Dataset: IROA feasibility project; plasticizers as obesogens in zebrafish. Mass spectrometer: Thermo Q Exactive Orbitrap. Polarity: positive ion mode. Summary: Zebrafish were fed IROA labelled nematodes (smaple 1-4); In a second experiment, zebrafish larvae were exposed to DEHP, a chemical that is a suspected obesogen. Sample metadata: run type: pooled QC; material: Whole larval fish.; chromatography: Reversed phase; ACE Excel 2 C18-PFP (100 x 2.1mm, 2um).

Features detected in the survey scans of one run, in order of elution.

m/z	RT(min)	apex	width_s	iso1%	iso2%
125.082	0.06	1.4e5	1	-	-
85.051	0.06	1.8e5	1	-	-
100.050	0.06	1.8e5	1	-	-
119.517	0.06	1.7e5	1	-	-
120.015	0.06	1.4e5	1	-	-
86.035	0.06	8.7e4	1	-	-
84.056	0.06	8.4e4	1	-	-
150.078	0.06	5.8e4	1	-	-
246.861	0.06	2.4e5	1	-	-
157.973	0.06	1.9e5	1	-	-
88.050	0.06	1.7e5	1	-	-
165.113	0.06	1.4e5	1	-	-
121.051	0.06	1.2e5	1	-	-
97.076	0.06	9.2e4	1	-	-
170.961	0.06	3.8e4	1	-	-
130.533	0.06	1.8e5	1	-	-
143.081	0.06	1.5e5	1	-	-
318.886	0.06	1.4e5	1	-	-
174.953	0.07	3.3e5	1	-	-
205.017	0.07	3.2e5	1	-	-
122.964	0.07	3.0e5	1	-	-
132.531	0.07	2.9e5	1	-	-
131.929	0.07	2.6e5	1	-	-
91.009	0.07	2.5e5	1	-	-
142.991	0.07	2.1e5	1	-	-
119.523	0.07	2.1e5	1	-	-
201.991	0.07	2.0e5	1	-	-
125.071	0.07	1.8e5	1	-	-
116.107	0.07	1.7e5	1	-	-
73.076	0.07	1.3e5	1	-	-
100.112	0.07	1.3e5	2	-	-
160.964	0.07	1.2e5	2	-	-
99.969	0.07	1.1e5	1	-	-
302.917	0.07	1.1e5	1	-	-
133.926	0.07	9.5e4	1	-	-
209.945	0.07	6.1e4	1	-	-
105.021	0.07	4.6e4	1	-	-
127.961	0.07	3.3e5	1	-	-
78.501	0.07	3.2e5	1	-	-
143.040	0.07	3.2e5	6	-	-
234.956	0.07	2.9e5	1	-	-
185.982	0.07	2.9e5	1	-	-
86.506	0.07	2.9e5	1	-	-
114.964	0.07	2.6e5	1	-	-
147.970	0.07	2.5e5	2	-	-
193.929	0.07	2.4e5	1	-	-
226.012	0.07	2.4e5	1	-	-
163.490	0.07	2.2e5	1	-	-
136.468	0.07	2.0e5	1	-	-
92.503	0.07	2.0e5	1	-	-
113.518	0.07	2.0e5	1	-	-
145.972	0.07	1.9e5	1	-	-
147.477	0.07	1.9e5	1	-	-
96.515	0.07	1.8e5	1	-	-
86.006	0.07	1.8e5	1	-	-
138.495	0.07	1.8e5	1	-	-
72.081	0.07	1.8e5	1	-	-
104.512	0.07	1.7e5	1	-	-
330.916	0.07	1.7e5	1	-	-
118.028	0.07	1.6e5	1	-	-
129.979	0.07	1.6e5	1	-	-
70.991	0.07	1.5e5	1	-	-
108.015	0.07	1.5e5	1	-	-
83.517	0.07	1.4e5	1	-	-
91.024	0.07	1.3e5	3	-	-
130.492	0.07	8.2e4	1	-	-
320.883	0.07	7.8e4	1	-	-
196.017	0.07	7.5e4	1	-	-
208.039	0.07	7.0e4	4	-	-
128.070	0.07	6.6e4	7	-	-
94.546	0.07	5.2e4	1	-	-
106.520	0.07	4.8e4	1	-	-
95.044	0.07	4.7e4	2	-	-
130.522	0.07	3.3e5	1	-	-
161.003	0.07	9.7e4	7	-	-
276.896	0.07	9.2e4	1	-	-
126.988	0.07	9.1e4	1	-	-
211.940	0.07	3.5e4	1	-	-
156.966	0.08	1.6e5	8	-	-
195.993	0.08	1.6e5	4	10	17
167.998	0.08	1.6e5	2	-	-
128.971	0.08	1.4e5	2	-	-
149.988	0.08	1.3e5	1	-	-
129.066	0.08	1.1e5	6	-	-
75.055	0.08	8.4e4	7	-	-
223.987	0.08	1.4e5	6	-	-
126.972	0.08	1.3e5	3	-	-
169.998	0.08	1.2e5	3	-	-
226.974	0.08	9.3e4	3	-	-
128.950	0.08	8.0e4	13	-	-
162.002	0.08	5.3e4	8	-	-
178.990	0.08	4.0e4	3	-	-
260.923	0.08	3.8e4	4	-	-
115.050	0.09	9.6e4	13	-	-
210.932	0.09	3.2e4	5	-	-
136.061	0.09	3.5e4	14	-	-
112.050	0.10	4.0e4	12	-	-
218.984	0.10	3.5e4	6	-	-
93.021	0.11	7.4e4	7	-	-
84.045	0.11	6.1e4	13	-	-
114.073	0.11	3.7e4	9	-	-
114.055	0.11	5.8e4	34	-	-
190.993	0.11	4.6e4	14	-	-
104.045	0.11	4.2e4	30	-	-
101.034	0.12	9.2e4	19	-	-
79.006	0.12	4.8e4	7	-	-
172.977	0.12	9.1e4	14	-	-
127.050	0.12	3.3e4	14	-	-
86.035	0.13	6.7e4	11	-	-
200.972	0.13	4.2e4	31	-	-
101.012	0.13	3.2e4	2	-	-
163.997	0.14	3.5e4	14	-	-
85.040	0.14	3.3e4	16	-	-
113.034	0.14	7.1e4	24	-	-
190.003	0.14	6.1e4	21	-	-
83.037	0.14	4.3e4	11	-	-
134.045	0.15	9.8e4	33	-	-
103.050	0.15	7.4e4	34	-	-
114.971	0.15	6.2e4	33	-	-
102.055	0.15	8.2e4	34	-	-
226.951	0.15	4.2e4	30	-	-
186.956	0.16	2.0e5	25	-	-
161.969	0.16	1.2e5	23	-	-
96.002	0.16	8.4e4	15	-	-
87.044	0.16	7.0e4	19	-	-
107.049	0.16	3.3e4	25	-	-
94.005	0.16	2.5e5	15	-	-
101.059	0.16	7.6e4	22	-	-
113.060	0.16	3.7e4	27	-	-
163.965	0.17	5.0e4	24	-	-
115.075	0.18	7.7e4	23	-	-
152.947	0.19	5.1e4	30	-	-
104.070	0.19	3.3e4	30	-	-
204.966	0.19	3.2e4	25	-	-
74.060	0.20	3.3e5	24	-	-
88.039	0.21	1.1e5	23	-	-
99.044	0.21	3.6e4	31	-	-
148.039	0.23	6.9e4	33	-	-
119.081	0.24	1.6e5	23	7	-
121.051	0.25	3.5e4	33	-	-
104.034	0.26	4.1e4	30	-	-
102.021	0.26	3.9e4	22	-	-
100.039	0.26	1.2e5	32	-	-
129.963	0.27	4.0e4	26	-	-
127.967	0.28	6.3e4	26	-	-
157.992	0.28	3.2e4	23	-	-
177.135	0.29	3.6e4	31	-	-
116.053	0.31	2.4e5	30	-	-
118.050	0.32	4.6e4	33	-	-
177.980	0.35	5.8e4	25	-	-
187.126	0.36	5.2e4	34	-	-
120.077	0.39	7.6e4	28	-	-
130.050	0.40	3.4e4	29	-	-
107.033	0.41	3.4e4	27	-	-
130.017	0.53	3.9e4	19	-	-
83.022	0.53	2.5e5	16	-	-
98.984	0.55	2.3e5	34	-	-
121.072	0.55	3.9e4	21	-	-
140.982	0.55	5.2e4	25	-	-
198.001	0.56	2.4e5	2	-	-
174.984	0.56	1.4e5	3	-	-
199.029	0.56	1.0e5	3	-	-
166.029	0.56	9.7e4	2	-	-
184.969	0.56	9.6e4	3	-	-
207.985	0.56	9.0e4	3	-	-
116.976	0.56	8.7e4	3	-	-
171.034	0.56	7.7e4	2	-	-
201.992	0.56	7.6e4	3	-	-
162.034	0.56	4.2e4	2	-	-
147.035	0.56	4.2e4	2	-	-
161.049	0.56	1.8e5	3	-	-
152.997	0.56	1.5e5	2	-	-
138.034	0.56	1.5e5	3	-	-
144.023	0.56	1.0e5	3	-	-
141.978	0.56	7.9e4	27	-	-
124.019	0.56	6.5e4	2	-	-
119.040	0.56	5.2e4	3	-	-
222.960	0.56	4.2e4	2	-	-
173.997	0.56	4.0e4	2	-	-
225.996	0.56	3.2e4	2	-	-
134.987	0.57	2.7e5	3	-	-
172.018	0.57	1.2e5	3	-	-
106.008	0.57	1.0e5	3	-	-
134.003	0.57	9.2e4	2	-	-
88.981	0.57	6.4e4	3	-	-
149.013	0.57	5.1e4	2	-	-
204.027	0.57	4.3e4	3	-	-
83.536	0.57	1.2e5	1	-	-
83.037	0.57	1.3e5	1	-	-
179.990	0.57	4.6e4	4	-	-
88.465	0.58	1.5e5	1	-	-
70.514	0.58	1.1e5	1	-	-
102.491	0.58	3.9e4	2	-	-
114.999	0.58	3.2e4	2	-	-
108.536	0.58	1.2e5	3	-	-
119.482	0.58	1.1e5	2	-	-
231.970	0.58	9.8e4	2	-	-
138.986	0.58	8.1e4	25	-	-
100.529	0.58	7.6e4	3	-	-
208.954	0.58	7.0e4	3	-	-
